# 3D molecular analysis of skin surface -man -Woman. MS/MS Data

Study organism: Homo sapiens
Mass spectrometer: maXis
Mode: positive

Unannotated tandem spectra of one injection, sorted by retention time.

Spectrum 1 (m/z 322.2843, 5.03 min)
• 313.7669 / 1000
• 310.1274 / 709
• 130.9324 / 613
• 305.2618 / 613
• 304.7510 / 581
• 305.7592 / 527
• 155.1243 / 505
• 314.0751 / 495
• 231.9802 / 484
• 107.0908 / 462
• 239.9762 / 441
• 247.9385 / 430
• 256.2314 / 430
• 304.7753 / 430
• 147.0392 / 387
• 320.2303 / 387
• 160.1356 / 376
• 311.1339 / 376

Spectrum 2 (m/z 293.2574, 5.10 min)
• 160.1336 / 1000
• 291.2321 / 474
• 235.0526 / 341
• 115.9585 / 295
• 245.0855 / 277
• 277.2133 / 266
• 143.1251 / 260
• 251.0432 / 260
• 255.0409 / 254
• 233.1084 / 243
• 276.0748 / 243
• 230.0018 / 237
• 276.8192 / 237
• 112.0768 / 220
• 264.9806 / 220
• 246.9676 / 208
• 277.0941 / 191
• 252.9763 / 185

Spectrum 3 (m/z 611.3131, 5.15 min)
• 611.3048 / 1000
• 609.3317 / 600
• 299.7751 / 500
• 592.9833 / 475
• 331.1670 / 450
• 173.0771 / 425
• 579.4312 / 425
• 377.1808 / 417
• 430.2715 / 392
• 255.9405 / 383
• 256.8613 / 375
• 550.2270 / 367
• 247.0047 / 358
• 470.1043 / 333
• 591.7919 / 317
• 388.0436 / 308
• 511.9387 / 308
• 223.1041 / 300

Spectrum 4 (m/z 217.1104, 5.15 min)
• 190.0526 / 1000
• 98.9765 / 803
• 119.0861 / 787
• 175.0013 / 770
• 116.9891 / 705
• 183.9926 / 672
• 120.0282 / 590
• 176.0901 / 590
• 201.0086 / 590
• 209.9645 / 590
• 133.9223 / 541
• 130.9751 / 524
• 146.9952 / 524
• 215.0289 / 524
• 160.9695 / 508
• 100.0484 / 492
• 199.1734 / 442

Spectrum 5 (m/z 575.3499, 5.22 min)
• 415.2315 / 1000
• 369.2363 / 831
• 245.1427 / 652
• 557.3301 / 616
• 387.2386 / 589
• 528.1603 / 500
• 558.1572 / 500
• 277.9254 / 473
• 563.4867 / 438
• 572.9541 / 428
• 184.8437 / 420
• 539.3191 / 420
• 560.3170 / 420
• 107.0882 / 411
• 135.0020 / 411
• 421.2550 / 402
• 454.3401 / 402
• 146.9782 / 393

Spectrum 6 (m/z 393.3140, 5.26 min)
• 393.3082 / 1000
• 149.0211 / 359
• 268.2688 / 330
• 290.2497 / 219
• 291.2473 / 182
• 370.2830 / 182
• 383.6770 / 178
• 165.9836 / 167
• 165.0466 / 163
• 204.0751 / 159
• 243.9801 / 156
• 224.8935 / 148
• 235.1903 / 144
• 165.1591 / 141
• 327.9876 / 137
• 251.8216 / 126
• 349.0136 / 126
• 126.0509 / 122

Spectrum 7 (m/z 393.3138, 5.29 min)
• 393.3111 / 1000
• 245.0879 / 316
• 362.1685 / 280
• 168.0408 / 259
• 270.0208 / 259
• 283.1443 / 259
• 290.2803 / 259
• 312.1614 / 254
• 290.2396 / 249
• 149.0551 / 244
• 311.9294 / 228
• 331.1702 / 223
• 355.2943 / 223
• 335.3001 / 212
• 353.8630 / 207
• 279.1739 / 202
• 352.1931 / 202
• 353.2788 / 202

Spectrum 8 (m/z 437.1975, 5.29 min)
• 437.1936 / 1000
• 114.9618 / 104
• 253.2256 / 104
• 403.0810 / 91
• 239.0018 / 81
• 367.2033 / 81
• 223.9367 / 74
• 229.1509 / 74
• 249.8646 / 74
• 329.1454 / 73
• 435.2515 / 73
• 223.1721 / 71
• 251.1212 / 71
• 165.9195 / 69
• 347.2057 / 69
• 374.8690 / 68
• 363.7910 / 66
• 267.1251 / 64

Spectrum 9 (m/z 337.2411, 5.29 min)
• 321.7508 / 1000
• 120.0825 / 981
• 215.1191 / 981
• 276.1037 / 981
• 335.2236 / 942
• 188.7706 / 923
• 297.0694 / 923
• 177.9775 / 865
• 301.3546 / 865
• 154.0917 / 769
• 277.2920 / 750
• 295.0255 / 693
• 290.0973 / 654
• 218.8709 / 634
• 299.2891 / 634
• 315.6693 / 634
• 263.0043 / 596
• 276.9508 / 596

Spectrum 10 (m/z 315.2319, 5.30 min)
• 268.2743 / 1000
• 157.0999 / 653
• 269.2791 / 620
• 149.0631 / 609
• 172.0418 / 554
• 313.2078 / 489
• 279.2304 / 457
• 300.2846 / 446
• 309.2468 / 435
• 263.1044 / 413
• 211.1654 / 391
• 176.9914 / 381
• 233.1168 / 381
• 313.3185 / 381
• 233.0166 / 370
• 284.7773 / 370
• 313.1642 / 370
• 137.0954 / 337

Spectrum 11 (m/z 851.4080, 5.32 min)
• 437.1923 / 1000
• 438.1986 / 303
• 318.9585 / 117
• 698.5766 / 113
• 135.0051 / 106
• 848.9573 / 106
• 656.7996 / 100
• 435.2546 / 98
• 641.3027 / 98
• 366.3572 / 96
• 222.1299 / 94
• 148.9652 / 92
• 313.0056 / 90
• 787.2896 / 88
• 405.8781 / 86
• 439.1948 / 86
• 158.0941 / 83
• 651.9843 / 83

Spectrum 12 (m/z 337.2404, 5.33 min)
• 319.2783 / 1000
• 295.8084 / 922
• 234.9064 / 875
• 267.1021 / 859
• 248.2284 / 687
• 231.1945 / 656
• 302.2428 / 594
• 162.9164 / 578
• 335.2042 / 578
• 313.1921 / 562
• 257.0171 / 531
• 291.2301 / 516
• 91.9112 / 500
• 293.9394 / 500
• 263.1623 / 484
• 335.6972 / 406
• 195.1080 / 172
• 234.9675 / 172

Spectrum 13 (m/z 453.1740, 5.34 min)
• 368.1684 / 1000
• 422.0592 / 965
• 403.9920 / 822
• 293.1723 / 732
• 312.1862 / 732
• 323.2478 / 732
• 370.7156 / 714
• 381.3340 / 714
• 429.2146 / 714
• 359.1036 / 697
• 413.2531 / 697
• 161.8742 / 625
• 279.8257 / 625
• 335.7737 / 625
• 202.1523 / 607
• 226.1275 / 607
• 397.2295 / 607
• 198.9372 / 589

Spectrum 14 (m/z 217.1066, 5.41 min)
• 217.1046 / 1000
• 214.0316 / 150
• 196.9746 / 142
• 175.0008 / 127
• 130.9975 / 124
• 177.0097 / 121
• 123.9794 / 118
• 201.1435 / 97
• 180.1874 / 56
• 192.2363 / 18

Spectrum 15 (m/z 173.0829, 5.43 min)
• 173.0822 / 1000
• 132.0015 / 681
• 134.1431 / 445
• 131.9306 / 437
• 141.1365 / 370
• 171.0616 / 370
• 155.1084 / 353
• 156.0987 / 353
• 154.9671 / 344
• 130.0087 / 328
• 125.1320 / 311

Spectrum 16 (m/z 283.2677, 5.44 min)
• 181.0539 / 1000
• 237.1440 / 964
• 263.9310 / 818
• 283.2678 / 818
• 281.1352 / 764
• 265.1478 / 727
• 281.1118 / 727
• 153.8249 / 709
• 251.0956 / 491
• 218.1206 / 455
• 115.0748 / 436
• 230.9856 / 436
• 208.8726 / 255

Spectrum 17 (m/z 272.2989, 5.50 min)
• 151.8937 / 1000
• 170.9758 / 929
• 211.1044 / 768
• 161.1534 / 196
• 212.9704 / 161
• 147.1758 / 143

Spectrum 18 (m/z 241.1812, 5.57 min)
• 241.1776 / 1000
• 179.9182 / 195
• 197.1063 / 188
• 239.2390 / 188
• 159.0866 / 166
• 128.0697 / 159
• 187.1150 / 137
• 192.9382 / 134
• 142.0603 / 126
• 228.1101 / 72
• 239.1590 / 47

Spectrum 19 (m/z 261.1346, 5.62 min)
• 261.1307 / 1000
• 87.8913 / 442
• 178.0894 / 425
• 187.9681 / 408
• 259.2827 / 392
• 259.1223 / 367
• 248.9287 / 358
• 223.0596 / 342
• 246.0894 / 342
• 147.0435 / 333
• 259.1660 / 317
• 240.1850 / 300
• 195.9656 / 292
• 174.9856 / 275
• 164.8630 / 267
• 229.9593 / 142

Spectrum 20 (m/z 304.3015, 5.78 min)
• 304.3005 / 1000
• 282.0414 / 192
• 271.1673 / 182
• 137.0120 / 162
• 266.9081 / 136
• 285.2821 / 133
• 245.0046 / 123
• 188.7794 / 120
• 255.9760 / 120
• 280.8434 / 120
• 287.9568 / 110
• 121.0245 / 107
• 285.1745 / 88
• 246.9957 / 81
• 214.2509 / 75
• 287.9805 / 58

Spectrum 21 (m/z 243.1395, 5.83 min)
• 141.1633 / 1000
• 227.1651 / 1000
• 119.9674 / 922
• 241.0899 / 883
• 125.1059 / 765
• 211.1257 / 726
• 95.0533 / 706
• 241.1641 / 706
• 158.9465 / 687
• 225.9820 / 628
• 208.1841 / 588
• 178.9991 / 530
• 183.0873 / 530
• 230.8931 / 510
• 232.9173 / 275
• 143.9930 / 177

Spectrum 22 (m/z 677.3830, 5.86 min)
• 677.3755 / 1000
• 517.3256 / 400
• 518.5756 / 359
• 531.1161 / 352
• 135.0049 / 345
• 142.9373 / 345
• 550.3408 / 345
• 127.0117 / 331
• 201.1165 / 324
• 328.6887 / 324
• 636.3521 / 324
• 561.3135 / 317
• 637.3162 / 310
• 669.4180 / 310
• 629.3591 / 297
• 142.0656 / 290
• 421.1259 / 283
• 205.1407 / 255

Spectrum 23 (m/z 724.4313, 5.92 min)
• 724.4233 / 1000
• 688.3785 / 224
• 543.9786 / 213
• 687.2878 / 209
• 416.6831 / 187
• 619.6482 / 187
• 440.9339 / 183
• 228.2013 / 179
• 721.9622 / 179
• 590.6622 / 175
• 698.3967 / 175
• 719.8831 / 175
• 721.9177 / 175
• 403.2231 / 168
• 418.8916 / 168
• 421.9924 / 168
• 506.9377 / 168
• 683.1677 / 168

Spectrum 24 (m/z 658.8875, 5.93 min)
• 603.5080 / 1000
• 461.0598 / 744
• 637.8242 / 676
• 330.2384 / 662
• 270.9779 / 608
• 499.3055 / 608
• 386.8233 / 595
• 605.8077 / 568
• 188.0752 / 554
• 596.3727 / 554
• 621.4277 / 554
• 384.2602 / 527
• 593.0778 / 527
• 345.2120 / 514
• 227.2614 / 500
• 526.2713 / 500
• 319.7463 / 487
• 355.1050 / 487

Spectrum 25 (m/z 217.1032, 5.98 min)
• 217.1059 / 1000
• 138.0600 / 131
• 173.1275 / 127
• 95.8640 / 119
• 77.0097 / 117
• 150.9910 / 109
• 135.1252 / 107
• 176.9393 / 102
• 193.0053 / 92
• 215.0880 / 89
• 196.8781 / 30

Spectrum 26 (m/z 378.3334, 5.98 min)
• 202.1875 / 1000
• 376.1626 / 919
• 338.3585 / 855
• 189.1326 / 838
• 304.2716 / 806
• 361.2696 / 774
• 337.1992 / 758
• 256.0974 / 710
• 335.1687 / 710
• 341.1606 / 661
• 337.1736 / 645
• 317.8879 / 532
• 279.2185 / 516
• 341.2451 / 468
• 222.2823 / 435
• 305.9643 / 435
• 335.9288 / 339
• 330.4082 / 226

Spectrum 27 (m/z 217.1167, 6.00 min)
• 202.9323 / 1000
• 189.9627 / 948
• 184.0958 / 862
• 207.0432 / 862
• 204.1587 / 828
• 180.1458 / 776
• 177.0055 / 741
• 151.9020 / 690
• 169.1138 / 621
• 215.0764 / 397
• 192.9942 / 345

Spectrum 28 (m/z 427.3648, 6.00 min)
• 176.9579 / 1000
• 121.1013 / 948
• 425.2440 / 896
• 376.0777 / 879
• 398.2040 / 776
• 272.9664 / 758
• 112.0265 / 707
• 373.3467 / 707
• 225.1454 / 689
• 247.9070 / 689
• 343.1371 / 638
• 425.2850 / 638
• 407.3328 / 621
• 101.1284 / 603
• 307.2699 / 603
• 243.1584 / 586
• 291.9215 / 586
• 308.2625 / 569

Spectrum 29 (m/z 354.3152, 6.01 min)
• 354.3133 / 1000
• 331.1963 / 657
• 313.1870 / 424
• 333.1882 / 401
• 331.2929 / 395
• 352.2832 / 326
• 182.2001 / 302
• 321.9559 / 302
• 313.3031 / 297
• 311.8712 / 279
• 338.3397 / 256
• 132.0938 / 250
• 314.9006 / 250
• 189.0396 / 244
• 334.6899 / 244
• 335.8850 / 244
• 135.0812 / 233
• 275.9960 / 233

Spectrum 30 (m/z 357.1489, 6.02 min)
• 355.1558 / 1000
• 357.1453 / 957
• 341.3078 / 356
• 338.3452 / 304
• 332.3045 / 277
• 263.2381 / 237
• 314.1908 / 233
• 282.7040 / 229
• 269.2483 / 206
• 326.9523 / 190
• 261.1085 / 182
• 346.3737 / 182
• 160.0172 / 174
• 321.3172 / 174
• 355.2072 / 170
• 141.0547 / 166
• 333.2993 / 166
• 221.1832 / 162

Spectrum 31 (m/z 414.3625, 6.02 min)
• 295.2629 / 1000
• 360.8273 / 569
• 414.3587 / 559
• 286.0629 / 539
• 199.0900 / 529
• 251.1099 / 520
• 225.0888 / 500
• 376.1280 / 500
• 359.1472 / 490
• 356.0467 / 471
• 355.1537 / 451
• 353.2774 / 441
• 317.2143 / 422
• 368.8734 / 422
• 265.0750 / 412
• 331.3059 / 412
• 109.0309 / 402
• 204.8701 / 392

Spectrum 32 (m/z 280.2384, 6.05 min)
• 126.0471 / 1000
• 111.9613 / 902
• 230.9660 / 888
• 249.0708 / 861
• 144.9906 / 666
• 221.2335 / 666
• 103.0565 / 597
• 219.1783 / 569
• 265.2565 / 569
• 249.0991 / 555
• 95.0844 / 528
• 220.9317 / 514
• 248.2675 / 514
• 261.2242 / 514
• 227.1924 / 486
• 248.1766 / 431
• 278.1125 / 375
• 127.8699 / 319

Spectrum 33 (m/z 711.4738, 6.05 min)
• 709.4689 / 1000
• 455.2715 / 474
• 362.0909 / 423
• 523.8500 / 417
• 584.8490 / 372
• 670.8917 / 372
• 155.1019 / 359
• 337.1920 / 359
• 528.5148 / 359
• 622.1420 / 353
• 185.7845 / 346
• 252.2716 / 327
• 595.6973 / 314
• 376.9118 / 301
• 355.1574 / 295
• 387.1754 / 295
• 255.2258 / 289
• 638.9250 / 289

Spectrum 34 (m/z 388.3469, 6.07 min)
• 132.1030 / 1000
• 221.1004 / 617
• 240.9915 / 585
• 375.6729 / 543
• 347.1224 / 500
• 214.1234 / 479
• 386.2880 / 457
• 213.9836 / 447
• 342.4043 / 447
• 331.1685 / 426
• 283.2646 / 415
• 261.0347 / 404
• 279.2553 / 404
• 304.9665 / 404
• 305.8184 / 404
• 335.6629 / 383
• 349.1904 / 362
• 171.1409 / 341

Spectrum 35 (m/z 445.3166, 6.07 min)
• 445.3159 / 1000
• 336.7027 / 382
• 343.0220 / 327
• 280.0273 / 279
• 322.9566 / 260
• 362.9245 / 260
• 374.1280 / 260
• 311.1761 / 236
• 384.1589 / 230
• 363.3151 / 224
• 421.0161 / 224
• 365.1455 / 212
• 337.0132 / 206
• 401.1720 / 206
• 420.9590 / 206
• 403.1672 / 200
• 443.3900 / 200
• 387.1032 / 194

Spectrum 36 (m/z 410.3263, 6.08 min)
• 410.3214 / 1000
• 364.9896 / 315
• 148.0786 / 281
• 349.9271 / 275
• 366.8853 / 275
• 195.0704 / 264
• 107.0846 / 259
• 230.1473 / 247
• 256.1964 / 242
• 372.1638 / 236
• 358.2581 / 225
• 365.7237 / 225
• 397.3273 / 225
• 257.9735 / 219
• 328.1337 / 197
• 340.0886 / 197
• 371.1603 / 197
• 367.2169 / 185

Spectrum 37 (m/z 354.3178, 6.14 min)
• 338.3518 / 1000
• 313.2966 / 777
• 126.9088 / 421
• 293.1984 / 397
• 328.7868 / 372
• 335.1567 / 355
• 295.2823 / 331
• 307.1913 / 331
• 314.3294 / 331
• 332.3162 / 306
• 174.9022 / 289
• 289.9230 / 289
• 295.1711 / 289
• 339.3554 / 289
• 352.2166 / 289
• 285.6832 / 264
• 354.3170 / 248
• 243.0472 / 240

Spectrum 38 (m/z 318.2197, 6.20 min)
• 316.2246 / 1000
• 276.9066 / 836
• 153.1656 / 803
• 106.0865 / 770
• 273.9543 / 672
• 217.8083 / 655
• 163.0804 / 607
• 102.0874 / 590
• 288.7522 / 180

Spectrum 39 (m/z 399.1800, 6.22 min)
• 283.2622 / 1000
• 399.1762 / 975
• 397.3232 / 352
• 233.8517 / 292
• 151.0528 / 256
• 259.1389 / 251
• 336.0505 / 251
• 335.2153 / 241
• 384.2810 / 236
• 193.1249 / 226
• 380.9648 / 226
• 397.2293 / 226
• 244.8503 / 221
• 397.0271 / 221
• 325.8786 / 216
• 170.9749 / 206
• 276.1525 / 206
• 373.0830 / 196

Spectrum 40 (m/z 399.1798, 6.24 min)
• 399.1794 / 1000
• 283.2616 / 498
• 317.6763 / 184
• 233.0429 / 177
• 190.0101 / 171
• 333.9309 / 167
• 245.1555 / 164
• 228.9481 / 147
• 353.2189 / 144
• 269.2390 / 141
• 345.1577 / 134
• 341.1951 / 130
• 227.0583 / 120
• 323.2286 / 120
• 397.1937 / 110
• 142.9416 / 107
• 168.0526 / 107
• 264.0080 / 97

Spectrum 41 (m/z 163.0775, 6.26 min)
• 163.0745 / 1000
• 145.0918 / 560
• 105.0331 / 480
• 101.9488 / 440
• 160.9732 / 430
• 106.0538 / 410
• 131.0617 / 400
• 101.9850 / 390
• 133.0979 / 390
• 143.9555 / 390
• 147.0879 / 390
• 106.0394 / 370
• 147.1097 / 260

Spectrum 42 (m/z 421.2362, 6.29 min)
• 213.0161 / 1000
• 357.9805 / 1000
• 357.2242 / 917
• 419.2351 / 884
• 419.2627 / 817
• 202.0440 / 767
• 300.2667 / 767
• 315.0749 / 767
• 374.1022 / 750
• 205.0731 / 734
• 316.8505 / 734
• 339.2118 / 717
• 419.1536 / 700
• 88.9190 / 667
• 112.9050 / 667
• 419.1170 / 567
• 224.9732 / 550
• 295.1930 / 550

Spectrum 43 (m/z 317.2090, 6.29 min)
• 315.2240 / 1000
• 317.2076 / 626
• 160.9858 / 522
• 231.0848 / 452
• 299.1162 / 417
• 315.1244 / 365
• 248.9967 / 348
• 215.0568 / 339
• 141.1261 / 278
• 237.0086 / 278
• 146.8612 / 244
• 209.8969 / 217

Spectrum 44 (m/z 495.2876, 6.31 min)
• 495.2859 / 1000
• 189.1773 / 515
• 342.8329 / 493
• 153.0698 / 456
• 203.9834 / 448
• 484.0156 / 419
• 479.7610 / 390
• 365.1450 / 382
• 155.1026 / 368
• 365.2268 / 360
• 245.1402 / 338
• 492.7841 / 331
• 243.0789 / 323
• 252.1811 / 323
• 378.1971 / 323
• 479.2513 / 309
• 377.2651 / 302
• 477.3191 / 302

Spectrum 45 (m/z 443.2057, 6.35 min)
• 443.2057 / 1000
• 441.2009 / 397
• 209.1116 / 359
• 133.0847 / 351
• 157.8936 / 351
• 297.7975 / 351
• 441.3200 / 351
• 337.2057 / 344
• 358.8976 / 328
• 441.2627 / 313
• 330.1614 / 305
• 304.0486 / 298
• 217.9181 / 290
• 364.2552 / 290
• 387.1081 / 282
• 379.9224 / 275
• 427.3551 / 275
• 233.1017 / 260

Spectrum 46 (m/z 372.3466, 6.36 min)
• 372.3420 / 1000
• 283.2650 / 415
• 350.6932 / 316
• 368.0552 / 285
• 75.0102 / 228
• 330.1903 / 228
• 370.0545 / 228
• 370.3761 / 218
• 202.9850 / 212
• 219.1624 / 212
• 353.2728 / 207
• 362.8666 / 207
• 212.0655 / 202
• 95.0852 / 192
• 370.2765 / 192
• 262.8110 / 176
• 274.0579 / 150
• 360.3277 / 135

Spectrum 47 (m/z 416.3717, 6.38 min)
• 416.3712 / 1000
• 297.2802 / 350
• 107.0876 / 196
• 178.9663 / 180
• 353.2730 / 167
• 163.2034 / 157
• 273.1168 / 157
• 307.7867 / 150
• 414.3665 / 144
• 252.0368 / 134
• 373.1694 / 134
• 387.2297 / 131
• 173.0872 / 121
• 298.2677 / 111
• 334.1581 / 108
• 402.0207 / 101
• 357.1508 / 95
• 323.1524 / 75

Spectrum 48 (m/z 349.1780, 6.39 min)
• 326.8725 / 1000
• 97.9431 / 955
• 322.1981 / 932
• 132.9884 / 864
• 269.0674 / 750
• 319.1159 / 636
• 311.7300 / 432

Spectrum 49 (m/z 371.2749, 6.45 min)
• 333.1479 / 1000
• 369.1692 / 894
• 144.9896 / 758
• 310.0321 / 758
• 369.2251 / 727
• 369.3459 / 681
• 322.3947 / 651
• 348.8255 / 636
• 359.3581 / 636
• 354.9470 / 621
• 323.2206 / 591
• 330.2125 / 591
• 283.2551 / 576
• 371.2795 / 545
• 355.0777 / 530
• 368.3612 / 500
• 368.4185 / 500
• 231.1103 / 455

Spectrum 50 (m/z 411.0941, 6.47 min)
• 411.0951 / 1000
• 409.2520 / 159
• 391.2067 / 146
• 227.0536 / 130
• 133.0757 / 123
• 195.0360 / 123
• 285.3190 / 123
• 341.1538 / 115
• 368.8999 / 115
• 247.0862 / 112
• 270.0673 / 112
• 327.9024 / 104
• 369.1560 / 104
• 323.1777 / 102
• 373.1659 / 99
• 302.9120 / 94
• 365.0385 / 94
• 409.3352 / 94

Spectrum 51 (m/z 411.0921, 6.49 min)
• 411.0939 / 1000
• 364.1420 / 552
• 307.1066 / 542
• 409.3514 / 521
• 245.0667 / 479
• 372.9469 / 458
• 281.2566 / 448
• 326.7217 / 427
• 160.9161 / 385
• 323.2243 / 385
• 147.9977 / 375
• 261.0467 / 375
• 228.1163 / 354
• 365.3695 / 354
• 267.2982 / 344
• 355.2584 / 333
• 371.1584 / 333
• 327.1571 / 323

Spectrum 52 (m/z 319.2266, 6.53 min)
• 319.2294 / 1000
• 216.0017 / 463
• 317.1294 / 390
• 276.9583 / 366
• 317.2012 / 366
• 147.1178 / 358
• 188.1343 / 358
• 195.1000 / 358
• 95.0873 / 317
• 258.9964 / 301
• 317.0969 / 130

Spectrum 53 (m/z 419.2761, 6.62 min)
• 419.2745 / 1000
• 417.3838 / 141
• 207.0223 / 126
• 333.1597 / 126
• 416.3719 / 116
• 229.9169 / 114
• 113.0535 / 111
• 345.6996 / 111
• 181.9306 / 109
• 173.0768 / 106
• 187.0767 / 106
• 355.6859 / 106
• 361.1974 / 104
• 223.8804 / 96
• 298.1241 / 88
• 332.9335 / 86
• 405.1188 / 86
• 310.9717 / 83

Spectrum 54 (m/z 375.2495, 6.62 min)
• 375.2520 / 1000
• 195.1249 / 213
• 192.9491 / 202
• 288.9232 / 188
• 291.1055 / 166
• 373.2545 / 162
• 356.2265 / 148
• 329.9666 / 141
• 251.2951 / 137
• 301.9500 / 137
• 291.0716 / 130
• 272.9295 / 123
• 335.1629 / 123
• 213.0318 / 116
• 332.9481 / 116
• 364.3316 / 108
• 92.8977 / 105
• 308.9889 / 72

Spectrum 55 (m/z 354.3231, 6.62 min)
• 331.3021 / 1000
• 123.1343 / 671
• 296.2957 / 658
• 295.2861 / 646
• 331.2365 / 633
• 227.1315 / 620
• 310.0741 / 620
• 293.2688 / 595
• 332.3239 / 595
• 285.1576 / 570
• 313.3166 / 570
• 314.2930 / 570
• 101.0393 / 557
• 135.0016 / 544
• 314.1660 / 519
• 309.2792 / 506
• 125.8919 / 481
• 200.9040 / 468

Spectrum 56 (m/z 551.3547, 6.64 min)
• 551.3552 / 1000
• 465.2469 / 178
• 166.0911 / 132
• 146.0938 / 128
• 307.2215 / 128
• 526.9991 / 128
• 267.1582 / 123
• 459.0493 / 121
• 547.5023 / 121
• 547.9866 / 121
• 210.9718 / 117
• 344.8676 / 115
• 495.3472 / 115
• 418.7486 / 112
• 527.8245 / 110
• 331.6675 / 108
• 433.9584 / 104
• 329.2332 / 101

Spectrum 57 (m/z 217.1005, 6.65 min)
• 137.1673 / 1000
• 147.0936 / 940
• 173.9679 / 863
• 196.0237 / 823
• 215.1251 / 764
• 173.1265 / 686
• 176.9542 / 647
• 97.1021 / 568
• 174.9904 / 529
• 136.9017 / 98

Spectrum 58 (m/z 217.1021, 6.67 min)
• 217.1045 / 1000
• 215.0959 / 167
• 86.9027 / 160
• 173.9601 / 131

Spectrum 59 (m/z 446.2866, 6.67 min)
• 446.2872 / 1000
• 387.2181 / 169
• 221.1437 / 161
• 436.2870 / 158
• 349.1488 / 150
• 443.8213 / 150
• 312.1061 / 141
• 443.3896 / 139
• 443.2891 / 136
• 443.7291 / 136
• 376.9461 / 133
• 387.1476 / 125
• 284.1437 / 122
• 310.2791 / 122
• 351.7041 / 122
• 443.3444 / 122
• 413.2858 / 119
• 140.0722 / 116

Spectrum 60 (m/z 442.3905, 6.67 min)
• 442.3873 / 1000
• 404.1955 / 425
• 135.1287 / 410
• 245.0603 / 396
• 381.3087 / 396
• 309.2900 / 388
• 411.2253 / 381
• 435.2942 / 374
• 309.2721 / 360
• 91.0524 / 345
• 323.2813 / 324
• 439.8729 / 317
• 356.6885 / 309
• 270.9770 / 295
• 403.1769 / 288
• 171.9607 / 252
• 301.2760 / 237
• 324.2301 / 230
